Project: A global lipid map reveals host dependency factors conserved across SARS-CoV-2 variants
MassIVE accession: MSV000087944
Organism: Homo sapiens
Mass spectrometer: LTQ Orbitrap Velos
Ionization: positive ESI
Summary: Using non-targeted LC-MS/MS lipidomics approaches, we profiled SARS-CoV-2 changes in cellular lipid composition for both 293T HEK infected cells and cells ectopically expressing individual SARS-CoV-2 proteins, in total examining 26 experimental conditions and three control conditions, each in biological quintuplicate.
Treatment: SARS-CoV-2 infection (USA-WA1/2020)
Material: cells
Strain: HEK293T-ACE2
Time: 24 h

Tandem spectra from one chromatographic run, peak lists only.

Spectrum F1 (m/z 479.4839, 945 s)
mass/charge   intensity
   109.0719         375
   111.0878         245
   123.0738         351
   125.0603         293
   137.0894         205
   139.1463         173
   151.1059         550
   153.1926          81
   165.1061         293
   179.1435         197
   191.2046         110
   193.1342         372
   207.1471         111
   233.2501          92
   235.2033          68
   275.2495          70
   317.3672          70
   319.3087          73
   391.3942          66
   417.5134          89
   419.3550         149
   421.2960          71
   433.4495          88
   435.4724         115
   443.4549         376
   460.5403         155
   461.4127        1000
   462.4073          66

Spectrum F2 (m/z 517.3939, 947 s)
mass/charge   intensity
    97.1332          76
   105.0917          26
   111.0942         137
   123.0207          60
   153.1806          77
   167.1504          68
   169.1660          29
   171.1962          23
   207.0135          95
   221.0732         956
   255.3119          24
   259.0976         456
   273.1615         436
   277.1597         300
   281.0361          34
   291.1469         330
   295.0861         167
   331.2212        1000
   341.0041          30
   345.2142         991
   349.3401          23
   355.0780         486
   363.2213          39
   429.0746         353
   481.5141          36
   498.6869         187
   499.4356         663
   500.4898          35

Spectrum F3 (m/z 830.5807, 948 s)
mass/charge   intensity
   184.0412         533
   185.0718          99
   186.0464          41
   476.3764          30
   570.5997          39
   606.7189          45
   685.8994          29
   700.6299          60
   728.7259          40
   731.6701          53
   742.7791          73
   743.4594          63
   749.3565          44
   756.7170          73
   768.7282          74
   769.7355          55
   770.6881         224
   771.5416         174
   772.7393          58
   784.6860          83
   786.7745          55
   794.0474          29
   794.8034         137
   810.3578          30
   811.6591         227
   812.6895        1000
   813.6082          94
   829.0714          36

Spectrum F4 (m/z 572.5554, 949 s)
mass/charge   intensity
   121.1044          64
   123.1442          66
   125.1030          38
   135.0262         118
   136.0756          61
   137.0676          56
   149.1432          77
   151.1453          42
   153.1487          49
   158.1487          54
   163.1277          43
   173.1646          37
   207.1616          42
   208.1900          35
   225.1775         570
   226.2104         392
   254.2946         195
   255.2878         225
   272.2874        1000
   273.2742         976
   274.2760          87
   328.3300          97
   329.3302         139
   497.5926         198
   498.6826          33
   515.5975          34
   553.5260          34
   554.4988          61

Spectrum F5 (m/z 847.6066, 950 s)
mass/charge   intensity
   184.0242          64
   283.0102          62
   459.3925         150
   481.5482          57
   506.4373          56
   507.3835          92
   509.3030          93
   585.7070          63
   591.4455          78
   617.7391          58
   661.7360          55
   717.4893          99
   741.5056          99
   747.6224          65
   759.6915         137
   773.3693          77
   785.7037          72
   787.0453         163
   787.7464         270
   788.5479         143
   803.2158          77
   811.1945          58
   811.9605          93
   813.0956          67
   815.4855          73
   828.7321         225
   829.6484        1000
   830.6204         155

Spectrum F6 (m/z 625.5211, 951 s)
mass/charge   intensity
    91.0545         355
    93.0703         368
    95.0859         764
    97.0650         121
    97.1016         311
   105.0703         349
   107.0860         278
   109.1017         477
   111.1170         176
   117.0704         187
   119.0860         451
   121.1018         501
   123.1173         225
   131.0862         304
   133.1018         290
   135.1176         368
   145.1019         162
   147.1178         179
   149.1330         145
   157.1019         120
   159.1175         150
   161.1337         124
   203.1804         290
   247.2438         132
   265.2532         178
   339.2910        1000
   341.3066         523
   625.5153         958

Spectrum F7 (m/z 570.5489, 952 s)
mass/charge   intensity
   123.0703          56
   135.0846         133
   137.0751          51
   149.1380          88
   151.1349          27
   158.1718          54
   163.1659          37
   207.1487          66
   225.1879         475
   254.3132         185
   271.3083          80
   272.2913        1000
   328.3604         146
   496.5823         104

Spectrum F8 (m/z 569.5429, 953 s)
mass/charge   intensity
   121.0484          98
   123.1308          63
   125.1218          39
   130.1662          20
   135.1217         113
   137.1196          68
   151.0721          29
   153.1349          60
   158.0720          62
   165.0661          21
   173.1142          38
   225.1487         547
   254.2535         227
   272.2645        1000

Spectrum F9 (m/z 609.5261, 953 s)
mass/charge   intensity
   130.9903          86
   141.1176         167
   147.0202          81
   155.1651         232
   157.0431         117
   169.1268         223
   173.1344          87
   181.0890         162
   183.0675         131
   195.0909         114
   199.1584         100
   219.1499          86
   225.2127         441
   253.2228          99
   263.2798         288
   281.2598        1000
   293.2099         212
   299.2173          81
   311.2411         148
   367.2341          92
   369.3063         207
   549.5130         277
   552.3186         175
   553.3074         444
   563.5212          83
   573.4664         186
   591.4709         846
   592.5269         187

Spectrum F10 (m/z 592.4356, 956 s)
mass/charge   intensity
   182.1616          36
   280.1230        1000
   313.2548         469
   535.3754          28
   573.5107          75
   574.4564         245

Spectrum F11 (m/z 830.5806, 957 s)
mass/charge   intensity
   184.1552          83
   292.7121          32
   482.3160          44
   497.0436          29
   507.2991          37
   541.4404          38
   542.5366          32
   570.7139          39
   588.3454          37
   632.7333          32
   640.7224          39
   670.8408          40
   672.4855          39
   700.7791          40
   714.4524          31
   727.7013          45
   729.5475          34
   742.0266          93
   743.6360          68
   756.7053          33
   767.4368          34
   770.6936         123
   771.5955          87
   776.6827          33
   786.8412          57
   794.6866         127
   812.5150        1000
   813.4692         115

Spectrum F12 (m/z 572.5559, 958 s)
mass/charge   intensity
   121.1102          78
   123.0980          56
   135.0569         113
   136.0826          53
   137.0836          62
   138.0822          41
   149.0857          87
   150.1396          40
   158.1972          41
   172.1973          42
   173.1554          33
   207.1902          44
   208.1711          36
   225.1374         575
   226.1734         352
   227.2294          48
   254.2656         181
   255.2716         182
   272.2687         940
   273.2701        1000
   274.2545         102
   328.2669         115
   329.3266         116
   496.7741          33
   497.5627         177
   498.4954          36
   553.4811          38
   554.4846          79

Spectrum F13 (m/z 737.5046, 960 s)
mass/charge   intensity
   184.1306         771
   451.3198          60
   477.5301          68
   497.4080          92
   547.4817          72
   595.5190          92
   607.1614          55
   642.6356          62
   647.7233          52
   649.4914          58
   650.8267          63
   662.5268          62
   663.4702          77
   665.3251          72
   673.7219         107
   674.7128          84
   675.8371          75
   676.6584         183
   677.5118         634
   678.5082         162
   679.6495          69
   683.6859          47
   691.9305         133
   701.6865         104
   702.6537          91
   718.7008         407
   719.6190        1000
   720.6154         470

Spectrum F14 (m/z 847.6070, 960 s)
mass/charge   intensity
   102.0556          31
   120.9666         272
   124.0382          53
   172.1700          29
   184.0745         139
   186.1152          30
   206.2070          29
   222.0148        1000
   223.0190         104
   283.0207         201
   284.0247          55
   285.0257          43
   311.1488          30
   313.8900          28
   322.2708          29
   352.0480          26
   353.9685          30
   388.4662          27
   404.4671          28
   510.2680          38
   565.5142          48
   590.2950          31
   604.2203          28
   626.5263          59
   648.5023         141
   709.1532          42
   722.1738          29
   806.0628          38

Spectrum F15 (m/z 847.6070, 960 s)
mass/charge   intensity
   221.9574         421
   282.9763         112
   425.4196          78
   487.3581          65
   565.3940          71
   587.4875          74
   601.4190          70
   603.3138         108
   626.5532         109
   635.6646          59
   645.6865          85
   648.5872         183
   659.6400          68
   685.6579          81
   731.6147          77
   745.8330          96
   746.6243         151
   759.9164          65
   784.4487          73
   785.7665         112
   787.7609         277
   801.8461          71
   811.8901         152
   812.7183          71
   815.4691          69
   828.9915         284
   829.6996        1000
   830.6541         109

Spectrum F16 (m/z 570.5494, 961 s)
mass/charge   intensity
   121.1370          47
   123.1187          53
   125.0971          41
   135.1159         105
   137.1393          36
   149.1712          68
   151.0522          36
   153.1608          26
   158.2044          30
   163.1380          35
   165.1991          21
   177.2229          21
   207.2215          34
   225.1967         544
   226.2386          23
   254.2800         176
   271.2923         148
   272.2870        1000
   328.3478         115
   489.4622          21
   496.4943         153
   514.5646          22
   552.5029          55
   553.4461          39

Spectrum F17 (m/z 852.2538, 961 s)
mass/charge   intensity
   282.9890        1000
   355.1271         129
   356.1569          86
   357.1413          75
   371.2769          36
   372.2463          27
   389.2033          40
   429.2159          66
   445.0907          31
   447.2537          38
   483.4624          32
   503.4628          30
   504.5373          44
   505.1388          37
   519.1691          41
   521.2299          43
   569.7553          36
   570.5833         271
   591.5227          24
   592.5489         218
   610.3640          79
   651.7949          30
   801.2557          25
   814.9526          43
   816.1313         157
   817.1280         277
   833.5770          95
   834.7376         208

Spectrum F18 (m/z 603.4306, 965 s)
mass/charge   intensity
   145.1545          38
   161.1131          23
   176.9031          21
   179.0279          49
   240.2521          33
   259.2456         344
   265.3313          40
   273.1327          50
   313.2075         759
   339.4136          21
   345.2006        1000
   346.3639          49
   347.3477          29
   363.3046          34
   417.3254         162
   545.5526          25
   584.8980          84
   585.5621         252
   586.6165          21

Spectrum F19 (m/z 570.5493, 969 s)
mass/charge   intensity
   121.0638          47
   123.1103          35
   135.0118          67
   137.1171          43
   149.0127          46
   151.1309          44
   153.1899          23
   163.1692          33
   172.2124          35
   207.1725          28
   225.1539         385
   254.2736         181
   272.2509        1000
   281.3155          25
   283.2469          31
   328.3919         121
   496.5022          89
   514.6672          28
   552.4955          33
   553.3909          24
   570.5494         146

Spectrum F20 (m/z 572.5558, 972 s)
mass/charge   intensity
   121.0897          63
   122.0963          45
   123.0935          56
   135.0894         124
   136.0897          58
   137.1251          73
   149.1122          77
   150.1271          57
   151.1169          52
   153.1068          43
   158.1486          56
   163.1046          42
   172.2231          42
   173.1655          37
   207.1295          47
   225.1533         562
   226.1986         363
   227.2543          40
   254.2620         218
   272.3107         963
   273.2843        1000
   274.2834          83
   328.3208         111
   329.3683         144
   497.5835         173
   515.6776          47
   554.4716          53
   572.5513         231

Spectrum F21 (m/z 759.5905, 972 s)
mass/charge   intensity
   353.1258          28
   403.2947          26
   513.3185          26
   529.5521          28
   571.5630          35
   572.7582          53
   573.6885          52
   574.7468          39
   618.5715         111
   629.6150          49
   641.8792          27
   645.6246          47
   659.6959          44
   660.9200          29
   671.7493          77
   697.7916          72
   699.0173          36
   699.6581         187
   700.8588          36
   701.6607          44
   713.7361          50
   715.5617          53
   716.4897          99
   723.1700          32
   723.7958          85
   740.0125          26
   741.5238        1000
   742.4554         141

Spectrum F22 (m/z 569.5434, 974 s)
mass/charge   intensity
   125.0957          45
   130.1306          62
   135.0916          29
   149.1311          57
   150.0428          41
   151.1287          63
   177.1602          47
   207.2526          89
   225.2282         326
   254.2255          93
   272.2766        1000
   300.7505          45
   328.2866          56
   496.5445         149
   551.6103          45
   552.4725          47

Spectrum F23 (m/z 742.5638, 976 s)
mass/charge   intensity
    95.0858          40
    97.0650          33
    97.1013          31
   109.1013          47
   111.1170          23
   123.0807          37
   123.1172          25
   155.0110          29
   184.0742        1000
   185.0766          27
   724.6481          52

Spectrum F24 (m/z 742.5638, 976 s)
mass/charge   intensity
   183.9858         201
   353.2423          92
   404.2602          42
   474.3389          42
   570.6042         181
   601.5447          65
   618.4010          62
   627.3920          56
   653.6250          44
   654.6315          78
   661.1982          52
   664.5948          39
   678.7441          48
   679.6585          41
   681.7851         127
   682.6620         132
   683.6638         102
   684.6617         110
   696.8187         106
   697.6000         114
   698.6759          72
   699.5959          49
   706.0894          80
   706.8157         144
   707.6213          82
   723.6122         490
   724.6719        1000
   725.6416         165

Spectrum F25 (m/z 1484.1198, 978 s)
mass/charge   intensity
   443.4095         372
   517.4994         245
   570.5081         422
   678.5809         930
   692.7410         260
   700.3781         273
   701.6073         201
   711.2553         142
   734.4969         157
   755.6771         154
   804.5981         280
   805.5840        1000
   913.8860         124
   931.7706         239
   942.2374          99
   967.8436         228
   988.5317         509
  1039.6348         121
  1112.8524         579
  1182.2667         101
  1241.2916         251
  1307.2893         165
  1330.1920         447
  1398.7819         123
  1423.8553         700
  1439.7867         183
  1465.5042         660
  1467.3799         192

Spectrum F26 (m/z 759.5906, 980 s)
mass/charge   intensity
   184.1549          29
   450.4153          35
   539.7127          49
   547.4294          29
   557.5840          37
   574.5998          46
   588.7746          51
   618.5493          42
   627.6429          53
   629.5908          28
   655.6451          44
   671.8381          42
   687.9561          31
   697.6609          53
   699.5587         199
   700.3434         142
   701.5437          68
   702.8204          39
   703.5516          62
   713.2202          45
   713.8957          83
   715.5720         117
   722.8619          54
   723.5403         150
   724.5573          30
   725.6753          34
   741.6005        1000
   742.6895         124

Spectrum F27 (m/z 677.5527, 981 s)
mass/charge   intensity
   101.1068          23
   110.0248          20
   184.0740        1000
   185.0778         330
   186.0786         107
   213.0149          24
   291.3076          21
   340.7392          21
   356.8645          22
   358.1961          22
   393.2000          20
   452.9188          25
   461.7875          22
   479.2787          28
   486.7513          24
   553.5651          25
   644.8245          25

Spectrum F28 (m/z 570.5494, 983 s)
mass/charge   intensity
   121.0764          42
   135.1325         107
   144.1877          21
   151.1294          24
   153.1823          29
   158.1797          40
   163.1883          30
   207.0951          31
   223.2296          26
   225.1714         519
   254.2664         217
   272.3106        1000
   273.2804          30
   328.3391         117
   496.3742         117

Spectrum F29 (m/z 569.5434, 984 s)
mass/charge   intensity
   121.0363          63
   123.1464          61
   125.1278          29
   135.0730         124
   137.1298          43
   149.1003          77
   151.1542          32
   153.0675          44
   158.1865          26
   163.1196          37
   165.1830          24
   207.2452          53
   225.1750         566
   253.2740          74
   254.2610         202
   271.2591         273
   272.2572        1000
   281.3057          20
   283.2258          24
   328.3907         126
   495.6059          29
   496.5886         108
   514.5776          20
   551.4535          39

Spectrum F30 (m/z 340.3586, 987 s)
mass/charge   intensity
    95.0905          39
   121.1320          44
   122.1511          44
   123.1092          94
   126.0392          43
   135.1273          89
   140.1285          44
   150.1627          41
   152.1850          54
   164.1584          39
   166.1564          68
   177.1891          76
   209.1161          38
   223.1333          41
   234.1987          39
   247.2912          56
   262.2677          45
   264.2210          50
   265.2989         145
   267.2708          40
   276.2181          46
   280.3479         104
   282.3351          55
   294.2264          44
   304.2236         154
   305.2426          50
   322.2931        1000
   323.3603         127

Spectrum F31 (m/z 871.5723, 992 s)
mass/charge   intensity
   282.9611         139
   295.1496          22
   369.2158          32
   559.2488          32
   589.5740          56
   611.5334        1000
   629.6082          25
   809.7509          32
   811.7197          28
   852.8682          54
   853.7474         122

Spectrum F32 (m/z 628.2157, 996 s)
mass/charge   intensity
   131.0203          74
   133.0353          79
   145.1170         105
   175.1992          77
   189.2408         104
   201.1883          70
   203.2345          93
   265.2469         299
   271.2682         253
   289.2951          85
   315.3433          94
   337.4087         145
   339.2838        1000
   340.3203         249
   345.2530         224
   346.3875          75
   357.1353          73
   363.2961         119
   371.1996         181
   372.1153          62
   373.1135         141
   447.1596         172
   498.3247          65
   571.6387          83
   591.6860          60
   609.6592         269
   610.5550         290
   611.7038          76

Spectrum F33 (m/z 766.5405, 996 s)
mass/charge   intensity
   184.0026        1000
   582.5600          74
   583.5454          57
   625.5798          46
   705.2675          23
   706.5572         346
   707.5361         209
   747.5912          28
   748.7723          82
   749.6165          85

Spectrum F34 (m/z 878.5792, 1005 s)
mass/charge   intensity
   501.3324          21
   545.8554          22
   593.3831          35
   672.8331          33
   693.5334          32
   694.5900          93
   695.6448         167
   746.7302          31
   748.6317          44
   767.9139          20
   784.6204          23
   790.7206          38
   796.7752          22
   797.7728          35
   804.7137          46
   816.7567          29
   817.9082          88
   818.8214         432
   819.5497        1000
   820.6910          65
   832.8309          26
   842.7056          77
   843.6172          70
   860.0477         188
   860.7370         300
   861.6992          66

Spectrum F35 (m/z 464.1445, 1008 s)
mass/charge   intensity
   222.1964        1000
   236.2081          64
   240.1813          73
   434.4123         106
   446.4746         664
   447.1073         376

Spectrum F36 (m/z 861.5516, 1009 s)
mass/charge   intensity
   283.0199         360
   284.0067          97
   285.0421         122
   577.6202          53
   579.5935         119
   587.4982          50
   597.4341          65
   601.5981         211
   617.6694          53
   631.3560         103
   687.6802          49
   689.7823          60
   731.6545          75
   747.8353          57
   771.6439          74
   785.5844          55
   787.5426          50
   798.8650          97
   799.8499          72
   801.0596          91
   801.7571         222
   803.0513          67
   815.7607          76
   824.6292          85
   825.7122         146
   842.9858         688
   843.7503        1000
   844.8438         115

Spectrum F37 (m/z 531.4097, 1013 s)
mass/charge   intensity
   111.1035          82
   123.0543          35
   125.1632          24
   167.1754          50
   185.1878          43
   273.1533         393
   291.1064         317
   345.1862        1000
   513.2522         289

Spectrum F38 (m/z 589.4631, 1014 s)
mass/charge   intensity
   137.0418          32
   175.0815          34
   193.0611          30
   251.1886          63
   253.1640          38
   259.3006          42
   265.2937          64
   299.1749          32
   313.2262         792
   321.2901          31
   325.3919          37
   327.2814         658
   339.3838          43
   341.3333          55
   385.2958          31
   475.3925          37
   501.5161          41
   513.5430          54
   526.7521          36
   529.4503         105
   530.7258         108
   531.4429         470
   543.4622          85
   547.3572          46
   553.4921         177
   570.4479         349
   571.4921        1000
   572.4686         286

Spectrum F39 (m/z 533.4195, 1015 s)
mass/charge   intensity
   123.0756          25
   125.0622          36
   167.1106          49
   185.1787          51
   186.2376          25
   273.1573         151
   274.1974         218
   275.1763         372
   291.1170         104
   292.2103         184
   293.1589         297
   345.2240         215
   346.2675         540
   347.2258        1000
   513.6172          24
   514.5840         121
   515.4246         534

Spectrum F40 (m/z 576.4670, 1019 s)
mass/charge   intensity
   121.0696          44
   123.0699          61
   125.1005          21
   135.0963         131
   137.1631          66
   139.1182          28
   149.1081          78
   151.0726          65
   153.1917          26
   163.0843          42
   165.1100          74
   177.2239          23
   191.1956          28
   219.2661          30
   221.2226          54
   237.2037          58
   239.1667         432
   247.2261         228
   265.2408        1000
   297.3319          28
   321.3197         168
   503.5968         144
   521.5700          28
   557.5422          39

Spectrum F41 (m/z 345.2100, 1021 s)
mass/charge   intensity
    87.1053          37
    89.0519         109
    97.1269         747
   104.9885        1000
   107.1081          66
   109.1417          23
   111.1181         831
   115.1021          61
   125.1209         138
   143.0619          20
   158.9967         325
   167.0992         101
   169.0569          59
   177.1234          24
   185.2311         124
   203.1373          30
   255.1730          87
   273.1708         881
   327.2977          71

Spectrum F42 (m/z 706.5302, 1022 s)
mass/charge   intensity
   184.0741        1000
   184.0945          21
   185.0777         250
   186.0785         101

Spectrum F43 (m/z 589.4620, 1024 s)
mass/charge   intensity
   192.9121          45
   267.2190          40
   280.3028          37
   313.3534          95
   339.3996         107
   341.6836          85
   350.3963          40
   361.3721          34
   430.9859          34
   472.5582          44
   505.4137          37
   511.5990          34
   514.5142          46
   515.7397         108
   526.7213          53
   527.4070          73
   529.6619         269
   531.4615        1000
   533.3787          58
   535.3401          97
   542.6052          95
   543.6046         179
   552.7605          86
   561.6054          36
   570.7948         240
   571.6089         493
   572.5593         203
   575.9160          61

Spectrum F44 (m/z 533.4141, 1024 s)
mass/charge   intensity
   111.1385          95
   125.0713          42
   167.1478          50
   169.1332          22
   185.1670          43
   273.1550         101
   274.2134         184
   275.1549         303
   291.2251          97
   292.2102         136
   293.2702         279
   345.2418         167
   346.2616         457
   347.2076        1000
   514.4891         123
   515.4119         416

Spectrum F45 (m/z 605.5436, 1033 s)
mass/charge   intensity
   135.0664         100
   136.0394          56
   137.1192          37
   149.1882          60
   150.1003          65
   151.1270          69
   152.0841          39
   153.1661          46
   163.0234          68
   164.1405          84
   165.0497          78
   247.2169         195
   248.2496         164
   249.2627         127
   265.2064         678
   266.2314        1000
   267.2546         512
   321.1592          64
   322.2550         140
   323.3486         110
   530.6326          89
   531.5331         306
   545.6060          89
   548.5364          42
   549.4798         252
   559.5882          43
   569.5748          60
   587.4725         562

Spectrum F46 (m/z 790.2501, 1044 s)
mass/charge   intensity
   105.0902          48
   129.0809          36
   180.7907          37
   184.0741        1000
   207.0525          37
   309.0148          35
   328.9117          36
   349.2977          49
   440.8114          37
   468.3299          40
   474.7806          38
   562.5678          42
   747.2582          40
   751.0192          44

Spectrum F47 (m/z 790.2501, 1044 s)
mass/charge   intensity
   184.0040         239
   267.0612          87
   280.9699         310
   341.0955          88
   355.0856         472
   371.0304         549
   429.0511         288
   445.1400         239
   502.5190         240
   503.1628        1000
   519.0321         195
   605.6492         164
   649.4731         113
   726.8246          81
   729.6146         179
   730.6200          97
   731.4151         141
   732.6404          77
   738.8885          81
   739.8561         208
   740.9647         646
   746.7953          85
   747.7339          73
   753.8295         216
   755.0092         534
   758.6642         201
   771.7384         698
   772.6495         658

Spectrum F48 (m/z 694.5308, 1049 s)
mass/charge   intensity
   184.0742        1000
   185.0778         262
   186.0786         110

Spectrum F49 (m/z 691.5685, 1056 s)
mass/charge   intensity
   184.0323        1000
   185.0366         425
   186.1037         141
   631.6996          33
   655.6982          24
   672.6729          51
   673.5927         159

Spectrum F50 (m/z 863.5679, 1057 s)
mass/charge   intensity
   457.4793          35
   539.5833          35
   581.2047          34
   603.6548         113
   605.6890          40
   619.4128          43
   678.5068        1000
   689.7291          37
   691.7029          36
   706.1476          50
   721.6323          45
   733.6600         127
   745.7122          48
   747.4321          38
   764.1937          52
   771.5182          38
   775.7667          71
   787.5682          68
   789.4989          56
   803.0159          55
   803.7911         184
   805.8269          78
   807.4940         197
   819.9391          59
   827.6108         204
   844.6694         191
   845.6678         878
   846.6140         163

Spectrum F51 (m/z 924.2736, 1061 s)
mass/charge   intensity
   267.0086          98
   281.0532         126
   340.9922         211
   355.0081         660
   371.0125         286
   429.0323        1000
   445.0984         261
   503.0435         121
   518.9616          55
   577.1030          32
   650.5765          23
   651.1835          30
   663.5226          60
   664.6225          29
   667.2567          22
   863.6385          32
   886.2998          53
   887.0225          56
   887.8780         300
   888.9460         840
   905.7224          52
   906.8430          65
